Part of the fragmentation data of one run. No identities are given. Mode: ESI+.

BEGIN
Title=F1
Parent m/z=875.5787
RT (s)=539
#Mass	RA (%)
311.2971	5
312.3004	4
313.3038	1
875.5784	100
END

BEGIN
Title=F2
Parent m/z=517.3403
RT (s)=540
#Mass	RA (%)
89.0613	2
133.0878	1
184.0743	4
311.2974	44
312.3015	12
313.3008	2
377.2194	1
515.3243	5
515.8248	2
517.3397	100
END

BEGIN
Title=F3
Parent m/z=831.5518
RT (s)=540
#Mass	RA (%)
311.2971	3
312.3006	3
313.3041	1
831.5518	100
END

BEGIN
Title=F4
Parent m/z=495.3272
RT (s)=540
#Mass	RA (%)
85.1005	1
89.0607	1
95.0837	1
133.0857	2
177.1159	1
184.0747	4
311.2969	30
312.3013	5
313.2993	1
492.8202	2
493.3160	1
493.3533	1
495.3276	100
END

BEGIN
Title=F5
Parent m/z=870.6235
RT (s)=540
#Mass	RA (%)
89.0604	3
133.0868	6
177.1142	3
311.2975	100
312.3009	20
853.5992	4
870.6229	6
END

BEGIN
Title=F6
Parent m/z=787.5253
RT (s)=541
#Mass	RA (%)
184.0748	1
311.2973	2
312.3007	2
313.3036	1
787.5252	100
END

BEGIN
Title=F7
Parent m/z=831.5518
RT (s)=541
#Mass	RA (%)
311.2971	6
312.3010	3
313.3041	1
831.5516	100
END

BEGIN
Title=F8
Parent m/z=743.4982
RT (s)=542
#Mass	RA (%)
311.2965	1
312.3008	1
313.3033	1
740.5348	1
743.4982	100
END

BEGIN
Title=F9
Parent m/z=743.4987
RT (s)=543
#Mass	RA (%)
311.2975	1
312.3005	1
743.4988	100
END

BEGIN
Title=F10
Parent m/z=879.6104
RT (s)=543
#Mass	RA (%)
89.0602	1
133.0868	1
177.1137	1
311.2974	8
312.3006	7
313.3040	2
875.5778	1
875.6577	1
876.5807	1
876.6599	1
879.6098	100
END

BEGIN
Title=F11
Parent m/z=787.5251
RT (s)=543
#Mass	RA (%)
133.0870	4
177.1138	2
184.0744	7
311.2975	54
312.3010	12
313.3041	2
787.5251	100
END

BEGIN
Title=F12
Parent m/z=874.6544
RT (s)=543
#Mass	RA (%)
89.0601	5
133.0868	11
177.1136	5
311.2975	100
312.3006	22
857.6268	3
874.6547	11
END

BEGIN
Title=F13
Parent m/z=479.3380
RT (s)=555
#Mass	RA (%)
311.2975	100
312.2983	22
313.3000	4
479.3386	51
END

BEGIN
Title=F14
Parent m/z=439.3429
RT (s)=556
#Mass	RA (%)
71.0849	1
85.1032	1
86.0973	1
95.0895	1
119.0857	1
165.0924	1
184.0740	2
186.2268	1
214.2540	2
242.2854	1
270.3159	1
313.3029	1
439.3434	100
END

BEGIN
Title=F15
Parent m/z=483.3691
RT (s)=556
#Mass	RA (%)
464.5262	2
480.3705	9
481.3659	30
483.3708	100
END

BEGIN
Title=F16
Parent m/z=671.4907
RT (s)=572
#Mass	RA (%)
184.0741	100
335.2203	3
669.4742	13
671.4894	43
END

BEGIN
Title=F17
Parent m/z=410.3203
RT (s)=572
#Mass	RA (%)
69.0707	3
81.0701	4
95.0878	4
105.0711	4
109.1016	9
123.0816	5
135.1167	7
147.1182	3
150.0678	23
151.0762	100
152.0821	14
163.0713	6
189.0932	22
191.1068	26
203.1096	6
206.1320	6
217.1222	4
410.3194	4
END

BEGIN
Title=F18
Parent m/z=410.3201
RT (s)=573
#Mass	RA (%)
95.0869	8
107.0859	9
109.0993	8
121.1037	6
150.0676	18
151.0758	100
152.0834	8
161.1350	6
163.1472	9
189.0931	17
190.0986	5
191.1075	30
203.1060	10
206.1346	10
217.1260	5
END

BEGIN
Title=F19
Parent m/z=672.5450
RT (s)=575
#Mass	RA (%)
184.0742	100
185.0771	4
236.2390	16
264.2712	5
669.4730	4
END

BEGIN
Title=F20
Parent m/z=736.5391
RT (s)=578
#Mass	RA (%)
184.0732	1
282.2832	1
304.2647	3
306.2780	1
482.3140	1
554.5181	1
572.5348	1
575.5013	1
733.5214	1
733.5521	1
736.5377	100
END

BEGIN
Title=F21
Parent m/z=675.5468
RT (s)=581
#Mass	RA (%)
184.0742	33
337.2376	9
393.2633	3
672.4937	6
673.5054	100
END

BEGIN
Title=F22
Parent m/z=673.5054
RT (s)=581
#Mass	RA (%)
184.0741	15
185.0769	1
337.2370	9
337.2750	1
338.2401	1
393.2629	3
394.2677	1
543.4065	1
671.4904	11
673.5058	100
END

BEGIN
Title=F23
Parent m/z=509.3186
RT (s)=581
#Mass	RA (%)
377.2244	2
482.4392	2
494.4243	2
506.4185	2
507.3705	2
509.3172	100
END

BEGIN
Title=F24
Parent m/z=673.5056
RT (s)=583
#Mass	RA (%)
184.0743	57
185.0786	2
335.2194	2
337.2363	7
393.2607	5
671.4902	44
673.5053	100
END

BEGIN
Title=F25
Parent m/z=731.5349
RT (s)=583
#Mass	RA (%)
184.0756	27
185.0813	3
339.3266	3
340.3296	6
591.5076	3
595.4709	2
671.4862	2
672.5019	2
673.5037	2
674.5062	2
727.5092	2
728.5071	17
729.0058	8
729.5302	32
731.5346	100
END

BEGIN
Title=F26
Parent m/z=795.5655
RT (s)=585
#Mass	RA (%)
184.0744	100
185.0782	4
261.2222	6
263.2389	8
279.2335	17
335.2631	7
337.2755	55
338.2802	14
353.2717	22
354.2755	7
615.5028	21
616.5052	6
738.5576	15
739.5552	5
780.5557	6
792.5355	6
792.5797	6
795.5577	5
END

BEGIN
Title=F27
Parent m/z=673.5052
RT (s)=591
#Mass	RA (%)
184.0746	4
335.2211	9
336.2247	2
339.2901	1
340.2955	1
391.2480	3
392.2507	1
671.4900	6
673.5053	100
END

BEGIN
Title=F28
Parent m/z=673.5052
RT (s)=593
#Mass	RA (%)
184.0744	5
333.2044	1
335.2213	11
336.2224	2
339.2899	2
391.2481	5
392.2529	2
670.4771	1
671.4895	9
673.5051	100
END

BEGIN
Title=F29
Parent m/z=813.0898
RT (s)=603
#Mass	RA (%)
117.0915	83
157.1052	53
175.1339	50
184.0744	47
186.1254	41
215.1475	37
233.1758	61
283.2664	38
313.2043	36
389.2512	82
447.2983	89
505.3356	96
563.3807	89
564.3818	38
621.4185	95
679.4606	100
737.5082	51
795.5428	65
END

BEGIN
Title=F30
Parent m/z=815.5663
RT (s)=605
#Mass	RA (%)
117.0903	5
157.1049	4
157.1232	5
175.1339	5
184.0741	5
186.1252	6
233.1791	3
283.2663	3
331.2082	3
389.2540	6
447.3001	7
505.3330	7
621.4233	6
679.4698	4
737.5106	4
795.5498	4
813.5131	4
815.5693	100
END

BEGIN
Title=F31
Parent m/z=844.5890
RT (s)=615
#Mass	RA (%)
115.0755	2
117.0920	5
157.1070	4
175.1340	3
215.1463	2
283.2653	4
311.2950	2
313.1960	2
389.2532	7
447.2932	4
505.3378	6
563.3804	7
564.3864	4
621.4192	5
679.4664	5
737.5111	6
795.5400	3
844.5883	100
END

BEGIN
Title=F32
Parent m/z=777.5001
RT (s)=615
#Mass	RA (%)
184.0740	100
185.0776	5
227.2035	3
283.2628	5
777.5063	17
END

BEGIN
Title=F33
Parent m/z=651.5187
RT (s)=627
#Mass	RA (%)
243.2109	4
261.2203	9
317.2083	8
319.2239	7
335.2582	9
337.2774	15
339.2910	28
340.3000	6
353.2707	7
373.2410	7
375.2549	13
395.2791	14
396.2864	7
599.5076	5
615.5028	14
648.4874	11
649.5047	14
651.5204	100
END

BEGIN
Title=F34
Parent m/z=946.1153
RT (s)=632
#Mass	RA (%)
89.0595	2
133.0867	4
177.1115	1
227.2021	5
255.2333	25
256.2375	5
283.2643	25
284.2689	5
305.1561	2
311.2951	5
393.2089	2
437.2346	1
525.2902	2
879.5717	1
880.5625	2
943.1362	2
943.6368	3
946.1148	100
END

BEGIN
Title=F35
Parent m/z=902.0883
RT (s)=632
#Mass	RA (%)
89.0610	2
109.1040	1
133.0868	2
211.2066	1
227.2009	2
255.2334	30
256.2365	6
283.2642	28
284.2687	7
311.2962	3
349.1912	1
393.2150	2
437.2374	1
481.2620	2
899.1172	2
899.6066	2
900.1103	1
902.0861	100
END

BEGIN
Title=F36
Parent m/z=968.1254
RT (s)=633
#Mass	RA (%)
89.0609	4
133.0867	5
177.1156	3
227.2010	8
255.2323	27
256.2365	5
283.2633	26
311.2982	5
525.2883	3
880.0739	12
880.5691	10
881.0736	5
901.5950	10
902.0830	7
902.5814	4
965.1550	3
965.6428	3
968.1273	100
END

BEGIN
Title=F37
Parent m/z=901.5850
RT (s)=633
#Mass	RA (%)
89.0596	1
133.0842	2
177.1128	1
211.2031	1
227.2046	2
255.2334	28
256.2375	5
283.2639	29
284.2678	5
311.2962	4
312.3022	1
393.2119	1
437.2410	1
481.2673	1
890.5894	1
899.1030	3
899.6123	3
901.5859	100
END

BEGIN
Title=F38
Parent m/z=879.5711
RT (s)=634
#Mass	RA (%)
89.0604	1
109.1036	1
133.0863	3
177.1140	1
211.2055	1
227.2022	2
239.2365	1
255.2337	25
256.2365	5
283.2646	25
284.2674	6
305.1588	1
311.2948	3
437.2351	1
719.4973	1
877.0987	1
877.5870	2
879.5729	100
END

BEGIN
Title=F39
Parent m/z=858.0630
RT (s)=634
#Mass	RA (%)
89.0599	2
133.0867	3
211.2087	1
255.2341	27
256.2359	5
261.1376	1
283.2652	27
284.2672	6
285.2708	1
305.1617	1
311.2969	2
393.2108	1
437.2376	1
631.4427	1
855.5820	2
856.0449	1
856.0800	2
858.0604	100
END

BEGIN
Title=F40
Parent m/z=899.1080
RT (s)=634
#Mass	RA (%)
89.0605	6
133.0868	14
177.1121	6
211.2068	6
227.2007	11
239.2373	4
255.2336	100
256.2381	19
257.2381	3
283.2643	93
284.2664	19
305.1581	4
311.2989	14
437.2404	4
481.2661	4
525.2950	4
814.0414	4
899.1063	5
END

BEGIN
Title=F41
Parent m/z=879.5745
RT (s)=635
#Mass	RA (%)
89.0599	1
109.1002	1
133.0863	2
211.2063	1
227.2024	1
239.2378	1
255.2336	23
256.2376	5
261.1291	1
283.2647	25
284.2675	6
311.2984	3
437.2350	1
481.2690	1
525.2953	1
877.0917	1
877.5886	1
879.5726	100
END

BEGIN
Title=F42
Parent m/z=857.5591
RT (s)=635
#Mass	RA (%)
133.0868	1
211.2084	2
227.2027	2
239.2372	1
255.2341	24
256.2366	5
283.2653	26
284.2671	6
311.2962	2
349.1859	1
437.2383	1
481.2693	1
855.0652	1
855.5675	1
857.5598	100
END

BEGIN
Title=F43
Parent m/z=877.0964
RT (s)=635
#Mass	RA (%)
89.0609	4
95.0845	4
133.0864	15
211.2086	6
227.2019	12
255.2329	100
256.2381	16
257.2408	4
283.2646	96
284.2686	22
305.1584	4
311.2961	14
393.2105	4
481.2703	3
868.5762	3
869.0913	4
877.0886	7
END

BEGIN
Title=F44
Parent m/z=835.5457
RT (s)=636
#Mass	RA (%)
133.0861	2
177.1136	1
211.2028	1
227.2014	1
255.2338	23
256.2365	4
261.1266	1
283.2646	24
284.2688	4
305.1597	1
311.2956	3
393.2151	1
481.2672	1
499.3620	1
587.4221	1
833.0672	2
833.5676	1
835.5454	100
END

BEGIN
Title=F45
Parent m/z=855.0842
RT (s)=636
#Mass	RA (%)
89.0610	4
133.0877	9
177.1153	6
211.2059	5
227.2029	7
239.2366	4
255.2338	94
256.2362	16
257.2395	3
283.2646	100
284.2679	21
311.2966	9
393.2115	3
437.2362	4
855.0813	4
END

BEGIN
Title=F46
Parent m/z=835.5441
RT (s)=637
#Mass	RA (%)
89.0598	2
95.0872	1
109.1001	1
133.0850	2
211.2054	1
227.2016	1
239.2408	1
255.2332	22
256.2338	4
283.2639	26
284.2659	5
311.2981	2
393.2088	1
437.2409	1
833.0508	1
833.5513	1
835.5460	100
END

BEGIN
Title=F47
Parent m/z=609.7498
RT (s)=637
#Mass	RA (%)
117.0898	2
175.1324	2
186.1229	2
313.2007	2
351.2368	2
371.2435	2
380.2458	2
389.2558	2
409.2701	1
438.2923	2
447.2972	5
467.3107	2
496.3274	2
505.3374	3
525.3614	1
563.3781	3
606.4521	1
609.7521	100
END

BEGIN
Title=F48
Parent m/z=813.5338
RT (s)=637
#Mass	RA (%)
89.0582	1
95.0850	1
133.0850	1
211.2068	1
227.2026	1
239.2411	1
255.2337	18
256.2371	4
283.2641	23
284.2711	5
285.2681	1
311.2945	2
393.2107	1
437.2370	2
543.3882	1
811.0201	1
811.5432	1
813.5333	100
END

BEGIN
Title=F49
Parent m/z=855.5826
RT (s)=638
#Mass	RA (%)
89.0598	8
133.0864	12
177.1124	7
227.2025	11
239.2384	4
255.2341	87
256.2378	12
283.2651	100
284.2681	18
285.2711	3
305.1595	5
311.2950	16
355.0692	5
375.2035	3
437.2383	4
481.2637	6
525.2891	5
603.4194	3
END

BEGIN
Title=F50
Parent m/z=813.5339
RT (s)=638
#Mass	RA (%)
95.0855	1
133.0887	1
177.1126	1
211.2102	1
227.2039	2
239.2392	2
255.2338	20
256.2387	5
261.1327	1
283.2653	24
284.2685	4
311.2942	2
349.1870	1
437.2399	1
481.2553	1
810.4952	1
811.5453	1
813.5328	100
END

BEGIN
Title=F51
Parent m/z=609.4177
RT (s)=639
#Mass	RA (%)
117.0916	2
157.1226	2
175.1327	2
313.2012	2
371.2448	2
380.2484	2
389.2544	4
409.2708	3
409.7803	2
438.2943	4
447.2958	5
496.3399	2
505.3377	3
563.3838	4
603.4186	2
606.4866	2
607.4878	3
609.4167	100
END

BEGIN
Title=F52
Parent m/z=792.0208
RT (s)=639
#Mass	RA (%)
133.0864	2
177.1110	1
227.2014	3
239.2345	2
255.2332	26
256.2377	5
257.2364	1
283.2648	25
284.2689	6
285.2742	1
305.1613	1
311.2918	2
675.4692	1
788.5209	1
789.5522	3
790.0117	2
790.5197	2
792.0209	100
END

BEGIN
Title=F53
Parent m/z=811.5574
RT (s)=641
#Mass	RA (%)
95.0862	10
109.1003	10
227.2068	12
255.2343	77
283.2675	100
311.2935	12
557.2684	12
END

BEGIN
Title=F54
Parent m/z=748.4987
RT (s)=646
#Mass	RA (%)
111.0445	2
239.2361	2
255.2349	7
256.2432	2
283.2646	39
284.2664	6
285.2679	2
305.1613	2
481.2607	2
499.3706	1
525.2894	2
620.3779	1
746.9851	3
748.4996	100
END

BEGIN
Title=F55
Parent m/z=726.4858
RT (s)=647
#Mass	RA (%)
133.0849	3
184.0724	4
255.2324	5
256.2402	2
283.2659	37
284.2721	8
631.4410	2
726.4875	100
END

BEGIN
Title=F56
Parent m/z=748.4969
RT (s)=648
#Mass	RA (%)
227.2009	2
239.2396	3
255.2317	5
256.2362	2
283.2646	46
284.2684	12
285.2708	1
349.1753	2
748.4988	100
END

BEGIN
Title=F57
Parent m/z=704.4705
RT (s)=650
#Mass	RA (%)
95.0883	2
133.0845	2
177.1114	3
239.2407	2
255.2398	2
283.2651	37
284.2647	7
349.1797	3
481.2682	2
525.2886	2
701.5203	2
704.4725	100
END

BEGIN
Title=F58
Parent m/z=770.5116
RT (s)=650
#Mass	RA (%)
133.0872	5
239.2361	4
262.2581	3
283.2667	32
284.2673	7
305.1640	3
307.2686	3
311.2984	3
437.2397	3
525.2920	2
572.5441	2
613.3467	3
750.7988	3
770.5145	100
END

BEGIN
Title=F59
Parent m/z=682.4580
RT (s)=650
#Mass	RA (%)
283.2666	17
284.2685	6
481.3740	4
679.5414	4
682.4585	100
END

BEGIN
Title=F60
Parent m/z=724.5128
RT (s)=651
#Mass	RA (%)
133.0857	5
255.2323	8
261.1330	6
283.2652	100
284.2678	17
437.2389	8
455.3438	4
720.7971	26
721.1255	66
721.4636	59
721.7967	37
722.1345	14
722.5067	6
END

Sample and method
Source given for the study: food metagenome
Mass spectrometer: maXis
Study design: Untargeted LC-MS/MS metabolomics of simple and complex foods extracted in ethanol, part of a global food survey (plate 1). Samples were run at different dilutions alongside solvent blanks and standard mixes.
Preparation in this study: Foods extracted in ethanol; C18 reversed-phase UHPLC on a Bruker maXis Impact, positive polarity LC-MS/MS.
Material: food
Extract: ethanol
Method: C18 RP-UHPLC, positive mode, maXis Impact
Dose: 10x dilution
Title: FOOD Project - Plate 1
Accession: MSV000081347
